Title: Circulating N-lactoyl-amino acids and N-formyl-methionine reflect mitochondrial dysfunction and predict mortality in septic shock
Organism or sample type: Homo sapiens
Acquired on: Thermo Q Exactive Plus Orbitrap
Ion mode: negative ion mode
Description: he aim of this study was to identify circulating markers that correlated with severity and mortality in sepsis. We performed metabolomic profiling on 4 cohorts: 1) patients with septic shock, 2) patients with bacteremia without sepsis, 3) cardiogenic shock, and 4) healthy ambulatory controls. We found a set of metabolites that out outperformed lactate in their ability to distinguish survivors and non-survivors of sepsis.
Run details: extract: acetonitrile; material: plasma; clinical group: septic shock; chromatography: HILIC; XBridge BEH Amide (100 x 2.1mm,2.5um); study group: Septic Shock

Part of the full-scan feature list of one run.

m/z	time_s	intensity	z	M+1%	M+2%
114.020	278	1.5e5	-	-	-
124.023	278	1.4e5	-	-	-
195.035	278	1.1e5	-	-	-
123.902	278	1.1e5	-	-	-
113.036	278	1.1e5	-	-	-
168.012	278	9.4e4	-	-	-
393.045	278	9.1e4	-	-	-
215.104	278	8.2e4	-	-	-
163.008	278	8.1e4	-	-	-
208.006	278	6.8e4	-	-	-
110.007	278	6.5e4	-	-	-
123.997	278	6.5e4	-	-	-
366.034	278	5.7e4	-	-	-
153.997	278	5.0e4	-	-	-
892.927	278	4.8e4	-	-	-
318.013	278	4.2e4	-	-	-
98.007	278	4.1e4	-	-	-
324.058	278	4.0e4	-	-	-
150.002	278	3.5e4	-	-	-
134.036	278	3.4e4	-	-	-
187.072	278	3.2e4	-	-	-
191.056	278	3.1e4	-	-	-
186.077	278	2.9e4	-	-	-
328.107	279	7.5e5	1	11	-
416.011	279	5.9e5	1	15	8
283.030	279	4.6e5	-	-	-
94.981	279	4.0e5	-	-	-
326.125	279	2.8e5	1	17	-
511.108	279	2.7e5	1	23	-
119.017	279	2.7e5	-	-	-
202.109	279	2.4e5	-	-	-
199.059	279	1.5e5	-	-	-
173.057	279	1.5e5	-	-	-
178.072	279	1.4e5	-	-	-
296.099	279	1.3e5	-	-	-
141.067	279	1.2e5	-	-	-
172.958	279	1.2e5	-	-	-
132.997	279	1.1e5	-	-	-
282.034	279	1.1e5	-	-	-
529.118	279	1.0e5	-	-	-
299.099	279	9.9e4	-	-	-
159.078	279	9.2e4	-	-	-
332.145	279	9.2e4	-	-	-
196.058	279	8.2e4	-	-	-
197.082	279	7.9e4	-	-	-
266.580	279	7.3e4	-	-	-
76.970	279	6.5e4	-	-	-
166.984	279	5.9e4	-	-	-
282.083	279	5.7e4	-	-	-
152.049	279	5.1e4	-	-	-
244.032	279	5.0e4	-	-	-
132.030	279	4.4e4	-	-	-
205.053	279	4.0e4	-	-	-
135.030	279	3.8e4	-	-	-
334.127	279	3.7e4	-	-	-
196.994	279	3.5e4	-	-	-
372.021	279	3.1e4	-	-	-
178.051	279	2.9e4	-	-	-
85.005	280	6.4e5	-	-	-
324.094	280	2.0e5	-	-	-
199.084	280	1.1e5	-	-	-
303.118	280	1.1e5	-	-	-
331.071	280	7.7e4	-	-	-
325.077	280	6.9e4	-	-	-
210.077	280	5.0e4	-	-	-
173.082	280	4.8e4	-	-	-
225.088	280	3.3e4	-	-	-
185.076	280	3.1e4	-	-	-
140.029	282	2.0e5	-	-	-
213.113	282	1.8e5	-	-	-
226.058	282	1.4e5	-	-	-
95.025	282	1.2e5	-	-	-
146.025	282	8.6e4	-	-	-
354.104	282	4.4e4	-	-	-
336.657	283	2.7e5	2	38	-
202.040	283	1.5e5	-	-	-
266.014	283	1.5e5	-	-	-
599.050	283	1.2e5	-	-	-
223.061	283	6.6e4	-	-	-
243.124	283	5.7e4	-	-	-
204.014	284	5.8e5	1	6	-
577.068	284	3.0e5	1	24	-
403.122	284	2.0e5	-	-	-
283.078	284	1.3e5	-	-	-
189.077	284	1.1e5	-	-	-
490.072	284	8.7e4	-	-	-
533.078	284	6.4e4	-	-	-
74.033	284	3.2e4	-	-	-
199.098	285	7.6e5	1	8	-
201.113	285	2.9e5	-	-	-
311.666	285	2.4e5	2	41	-
504.132	285	1.8e5	1	25	-
182.115	285	1.3e5	-	-	-
958.886	285	8.9e4	-	-	-
297.146	285	6.8e4	-	-	-
674.321	285	6.0e4	-	-	-
782.089	285	5.0e4	-	-	-
468.171	286	8.0e5	1	15	-
222.135	286	6.2e5	1	9	-
122.000	286	3.0e5	-	-	-
214.102	286	3.0e5	-	-	-
322.065	286	2.2e5	-	-	-
673.193	286	2.1e5	1	24	-
305.039	286	1.5e5	-	-	-
202.049	286	9.0e4	-	-	-
163.040	286	8.9e4	-	-	-
106.044	286	7.0e4	-	-	-
267.010	286	6.9e4	-	-	-
467.091	286	6.5e4	-	-	-
327.068	286	5.5e4	-	-	-
343.188	286	4.3e4	-	-	-
356.099	286	3.2e4	-	-	-
335.079	286	3.0e4	-	-	-
365.071	288	9.0e5	1	13	-
385.088	288	4.2e5	1	16	-
262.070	288	3.4e5	1	15	-
403.027	288	3.3e5	1	7	-
360.130	288	3.2e5	-	-	-
112.015	288	3.2e5	-	-	-
111.031	288	3.2e5	-	-	-
140.023	288	1.8e5	-	-	-
608.049	288	1.8e5	-	-	-
166.003	288	1.6e5	-	-	-
332.080	288	1.2e5	-	-	-
590.110	288	1.2e5	-	-	-
339.056	288	1.1e5	-	-	-
410.148	288	9.7e4	-	-	-
307.084	288	8.3e4	-	-	-
166.029	288	7.7e4	-	-	-
141.011	288	5.8e4	-	-	-
158.939	288	5.1e4	-	-	-
94.005	288	4.4e4	-	-	-
338.060	288	4.3e4	-	-	-
344.073	288	4.1e4	-	-	-
238.025	288	4.1e4	-	-	-
242.985	288	4.0e4	-	-	-
107.051	288	3.8e4	-	-	-
280.084	288	3.7e4	-	-	-
93.035	288	3.5e4	-	-	-
155.002	289	8.3e5	-	-	-
217.083	289	8.3e5	1	11	-
264.035	289	5.3e5	-	-	-
84.951	289	3.0e5	-	-	-
239.991	289	2.5e5	-	-	-
797.096	289	2.2e5	-	-	-
337.095	289	1.5e5	-	-	-
541.266	289	1.4e5	-	-	-
165.023	289	1.4e5	-	-	-
488.160	289	1.3e5	-	-	-
409.035	289	1.2e5	-	-	-
469.056	289	1.2e5	-	-	-
277.074	289	1.1e5	-	-	-
445.012	289	9.4e4	-	-	-
241.988	289	8.7e4	-	-	-
165.013	289	7.7e4	-	-	-
281.957	289	6.7e4	-	-	-
88.988	289	4.3e4	-	-	-
83.014	289	4.3e4	-	-	-
160.911	289	4.2e4	-	-	-
336.099	289	3.5e4	-	-	-
181.000	289	3.5e4	-	-	-
278.044	289	3.2e4	-	-	-
158.912	289	3.2e4	-	-	-
97.018	289	3.1e4	-	-	-
101.025	290	8.0e5	-	-	-
531.109	290	2.8e5	-	-	-
286.017	290	8.5e4	-	-	-
200.986	290	8.0e4	-	-	-
346.038	290	7.8e4	-	-	-
335.650	290	7.8e4	-	-	-
171.066	290	6.9e4	-	-	-
84.029	290	5.2e4	-	-	-
392.106	290	4.2e4	-	-	-
136.040	290	3.7e4	-	-	-
180.699	290	3.5e4	-	-	-
111.009	290	3.3e4	-	-	-
339.092	291	4.0e5	-	-	-
534.050	291	3.9e5	-	-	-
134.028	291	2.4e5	-	-	-
296.135	291	2.3e5	-	-	-
333.057	291	2.2e5	-	-	-
509.127	291	1.9e5	-	-	-
229.048	291	1.2e5	-	-	-
194.906	291	1.0e5	-	-	-
348.070	291	9.9e4	-	-	-
152.996	291	9.9e4	-	-	-
150.056	291	7.4e4	-	-	-
178.037	291	7.2e4	-	-	-
189.088	291	7.2e4	-	-	-
117.929	291	6.9e4	-	-	-
331.025	291	5.7e4	-	-	-
227.202	291	4.5e4	-	-	-
135.971	291	4.2e4	-	-	-
110.036	291	4.0e4	-	-	-
361.008	291	3.4e4	-	-	-
331.083	291	2.9e4	-	-	-
451.103	292	3.7e5	-	-	-
476.025	292	3.7e5	-	-	-
198.075	292	3.0e5	-	-	-
188.093	292	2.9e5	-	-	-
156.053	292	2.4e5	-	-	-
473.085	292	2.3e5	-	-	-
514.137	292	1.4e5	-	-	-
191.020	292	1.0e5	-	-	-
365.089	292	7.4e4	-	-	-
237.040	292	4.7e4	-	-	-
212.953	292	4.1e4	-	-	-
227.961	293	6.7e5	-	-	-
307.047	293	4.9e5	1	6	-
134.895	293	3.8e5	-	-	-
74.025	293	3.5e5	-	-	-
326.109	293	3.5e5	-	-	-
291.109	293	3.1e5	-	-	-
105.019	293	2.8e5	-	-	-
104.036	293	1.9e5	-	-	-
93.010	293	1.5e5	-	-	-
136.892	293	1.1e5	-	-	-
189.040	293	1.0e5	-	-	-
245.971	293	8.3e4	-	-	-
84.046	293	8.1e4	-	-	-
480.053	293	6.7e4	-	-	-
122.025	293	6.4e4	-	-	-
135.895	293	5.8e4	-	-	-
343.995	293	5.5e4	-	-	-
147.043	293	4.8e4	-	-	-
156.064	293	4.6e4	-	-	-
237.077	293	4.4e4	-	-	-
145.014	293	4.3e4	-	-	-
122.036	293	4.1e4	-	-	-
281.067	295	8.9e5	1	6	-
257.078	295	5.7e5	-	-	-
377.097	295	5.1e5	-	-	-
275.032	295	5.0e5	-	-	-
418.001	295	4.5e5	-	-	-
521.033	295	3.5e5	-	-	-
543.016	295	2.8e5	-	-	-
319.072	295	2.5e5	-	-	-
286.978	295	2.5e5	-	-	-
210.038	295	2.2e5	-	-	-
150.017	295	1.9e5	-	-	-
285.095	295	1.9e5	-	-	-
251.018	295	1.8e5	-	-	-
564.997	295	1.8e5	-	-	-
194.057	295	1.4e5	-	-	-
226.083	295	1.3e5	-	-	-
123.961	295	1.2e5	-	-	-
279.060	295	1.2e5	-	-	-
345.098	295	1.1e5	-	-	-
623.022	295	1.1e5	-	-	-
334.095	295	1.0e5	-	-	-
278.981	295	9.6e4	-	-	-
181.949	295	7.3e4	-	-	-
356.120	295	5.4e4	-	-	-
433.975	295	5.2e4	-	-	-
137.024	295	4.6e4	-	-	-
201.026	295	4.2e4	-	-	-
124.015	295	4.2e4	-	-	-
81.953	295	3.8e4	-	-	-
125.036	295	3.1e4	-	-	-
338.109	296	5.1e5	1	13	-
223.098	296	2.7e5	-	-	-
504.188	296	2.6e5	-	-	-
397.116	296	2.6e5	1	21	-
336.657	296	2.1e5	-	-	-
179.108	296	1.6e5	-	-	-
164.000	296	1.5e5	-	-	-
253.072	296	9.3e4	-	-	-
174.077	296	9.1e4	-	-	-
269.067	296	7.6e4	-	-	-
396.119	296	7.4e4	-	-	-
900.861	296	6.2e4	-	-	-
364.093	296	6.1e4	-	-	-
114.936	296	4.9e4	-	-	-
316.045	296	4.9e4	-	-	-
185.994	296	4.2e4	-	-	-
125.900	296	3.6e4	-	-	-
399.130	297	7.2e5	1	19	-
334.082	297	3.3e5	-	-	-
124.002	297	3.2e5	-	-	-
181.966	297	1.6e5	-	-	-
199.038	297	1.2e5	-	-	-
192.029	297	9.6e4	-	-	-
208.985	297	8.1e4	-	-	-
272.063	297	6.4e4	-	-	-
183.963	297	5.2e4	-	-	-
327.113	297	3.7e4	-	-	-
292.072	298	1.9e5	-	-	-
158.119	298	1.6e5	-	-	-
293.069	299	8.2e5	-	-	-
462.145	299	5.7e5	1	23	-
118.041	299	4.2e5	-	-	-
299.089	299	2.1e5	-	-	-
390.108	299	2.0e5	-	-	-
247.094	299	1.4e5	-	-	-
128.072	300	7.8e5	-	-	-
98.025	300	7.7e5	-	-	-
245.043	300	7.7e5	-	-	-
206.010	300	5.7e5	-	-	-
245.139	300	4.5e5	-	-	-
261.029	300	3.7e5	-	-	-
193.018	300	2.3e5	-	-	-
213.113	300	2.3e5	-	-	-
247.040	300	2.2e5	-	-	-
349.125	300	2.1e5	-	-	-
122.025	300	6.6e4	-	-	-
103.004	302	8.1e5	-	-	-
340.125	302	7.5e5	-	-	-
252.564	302	5.0e5	-	-	-
248.072	302	4.9e5	-	-	-
362.113	302	4.0e5	-	-	-
230.569	302	3.6e5	-	-	-
528.117	302	3.5e5	-	-	-
346.145	302	3.5e5	-	-	-
264.035	302	3.3e5	-	-	-
313.115	302	3.0e5	-	-	-
192.034	302	3.0e5	-	-	-
78.986	302	2.8e5	-	-	-
125.004	302	2.6e5	-	-	-
209.067	302	2.3e5	-	-	-
115.053	302	1.9e5	-	-	-
283.068	302	1.7e5	-	-	-
353.121	302	1.1e5	-	-	-
355.146	302	6.9e4	-	-	-
435.637	303	9.2e5	-	-	-
100.031	303	8.2e5	-	-	-
111.020	303	8.0e5	-	-	-
243.124	303	7.6e5	-	-	-
310.114	303	7.2e5	-	-	-
231.099	303	6.8e5	-	-	-
291.103	303	6.0e5	-	-	-
375.141	303	4.6e5	-	-	-
345.606	303	4.6e5	-	-	-
203.067	303	4.5e5	-	-	-
125.007	303	4.5e5	-	-	-
172.098	303	3.0e5	-	-	-
368.124	303	2.8e5	-	-	-
210.089	303	2.7e5	-	-	-
518.203	303	2.6e5	1	55	-
326.146	303	2.6e5	-	-	-
305.023	303	2.6e5	-	-	-
173.093	303	2.5e5	-	-	-
292.140	303	2.3e5	-	-	-
336.657	303	2.2e5	-	-	-
352.161	303	2.0e5	-	-	-
159.030	303	1.6e5	-	-	-
99.020	303	1.5e5	-	-	-
341.109	303	1.4e5	-	-	-
353.157	304	7.2e5	-	-	-
299.136	304	6.4e5	-	-	-
361.135	304	6.0e5	-	-	-
175.025	304	5.6e5	-	-	-
185.057	304	5.4e5	-	-	-
364.162	304	5.3e5	1	25	-
366.151	304	4.7e5	-	-	-
383.135	304	4.5e5	-	-	-
370.182	304	2.6e5	-	-	-
147.066	304	2.3e5	-	-	-
84.009	304	2.1e5	-	-	-
204.088	304	1.9e5	-	-	-
255.072	304	1.4e5	-	-	-
210.075	304	1.2e5	-	-	-
165.019	304	1.1e5	-	-	-
493.731	305	7.5e5	2	65	-
497.750	305	7.4e5	2	50	-
259.013	305	6.7e5	-	-	-
275.108	305	6.0e5	-	-	-
272.098	305	5.5e5	-	-	-
185.069	305	5.0e5	-	-	-
129.019	305	4.0e5	-	-	-
321.080	305	3.9e5	-	-	-
646.321	305	3.4e5	-	-	-
135.048	305	2.7e5	-	-	-
367.155	305	2.7e5	-	-	-
110.045	305	2.6e5	-	-	-
96.017	305	2.6e5	-	-	-
264.072	305	2.6e5	-	-	-
434.686	305	2.5e5	-	-	-
193.035	305	1.9e5	-	-	-
73.018	305	1.8e5	-	-	-
372.097	305	1.7e5	-	-	-
283.104	305	1.6e5	-	-	-
374.145	305	1.3e5	-	-	-
143.021	305	1.3e5	-	-	-
226.057	305	1.2e5	-	-	-
312.094	306	8.5e5	-	-	-
343.647	306	8.1e5	2	33	-
403.700	306	8.0e5	2	44	-
490.721	306	7.5e5	2	57	-
543.281	306	7.3e5	1	29	-
222.047	306	6.2e5	-	-	-
223.065	306	5.9e5	-	-	-
122.045	306	5.8e5	-	-	-
318.114	306	5.2e5	-	-	-
325.125	306	5.0e5	-	-	-
133.051	306	4.1e5	-	-	-
199.084	306	4.0e5	-	-	-
223.057	306	2.9e5	-	-	-
237.091	306	2.6e5	-	-	-
86.025	306	2.5e5	-	-	-
183.089	306	2.4e5	-	-	-
